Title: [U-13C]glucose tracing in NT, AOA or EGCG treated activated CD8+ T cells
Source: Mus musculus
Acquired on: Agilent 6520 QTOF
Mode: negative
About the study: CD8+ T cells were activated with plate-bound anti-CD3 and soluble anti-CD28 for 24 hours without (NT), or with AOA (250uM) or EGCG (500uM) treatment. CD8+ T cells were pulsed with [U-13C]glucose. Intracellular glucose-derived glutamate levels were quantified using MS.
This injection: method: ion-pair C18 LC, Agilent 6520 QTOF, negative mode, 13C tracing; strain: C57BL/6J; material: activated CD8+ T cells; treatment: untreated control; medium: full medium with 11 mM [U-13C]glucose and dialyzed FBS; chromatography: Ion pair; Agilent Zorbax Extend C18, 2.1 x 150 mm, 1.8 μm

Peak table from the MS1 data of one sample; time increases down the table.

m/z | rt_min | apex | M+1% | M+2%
229.003 | 3.70 | 1.4e3 | - | -
173.026 | 3.70 | 1.3e3 | - | -
247.004 | 3.70 | 1.3e3 | - | -
258.077 | 3.70 | 3.1e3 | - | -
503.018 | 3.70 | 1.4e3 | - | -
567.019 | 3.70 | 1.3e3 | - | -
213.965 | 3.71 | 1.9e3 | - | -
421.018 | 3.71 | 1.3e3 | - | -
333.009 | 3.71 | 1.9e3 | - | -
305.008 | 3.71 | 1.8e3 | - | -
181.005 | 3.71 | 1.7e3 | - | -
207.008 | 3.71 | 1.4e3 | - | -
453.014 | 3.71 | 1.7e3 | - | -
191.018 | 3.71 | 1.4e3 | - | -
293.004 | 3.71 | 1.4e3 | - | -
188.054 | 3.71 | 1.2e3 | - | -
454.112 | 3.72 | 3.9e3 | 32 | 21
349.012 | 3.72 | 2.6e3 | - | -
361.007 | 3.72 | 2.2e3 | - | -
371.013 | 3.72 | 1.5e3 | - | -
507.011 | 3.72 | 1.4e3 | - | -
587.028 | 3.72 | 1.2e3 | - | -
153.002 | 3.72 | 3.5e3 | - | -
367.007 | 3.72 | 2.8e3 | - | -
329.006 | 3.72 | 1.6e3 | - | -
347.007 | 3.72 | 1.6e3 | - | -
325.006 | 3.72 | 1.6e3 | - | -
425.013 | 3.72 | 1.5e3 | - | -
579.021 | 3.72 | 1.3e3 | - | -
555.024 | 3.72 | 1.2e3 | - | -
268.999 | 3.73 | 2.4e3 | - | -
220.993 | 3.73 | 2.4e3 | - | -
469.019 | 3.73 | 1.9e3 | - | -
313.011 | 3.73 | 1.7e3 | - | -
425.017 | 3.73 | 1.7e3 | - | -
453.010 | 3.73 | 1.5e3 | - | -
237.005 | 3.73 | 1.5e3 | - | -
365.016 | 3.73 | 1.5e3 | - | -
277.001 | 3.73 | 2.2e3 | - | -
190.060 | 3.73 | 2.1e3 | - | -
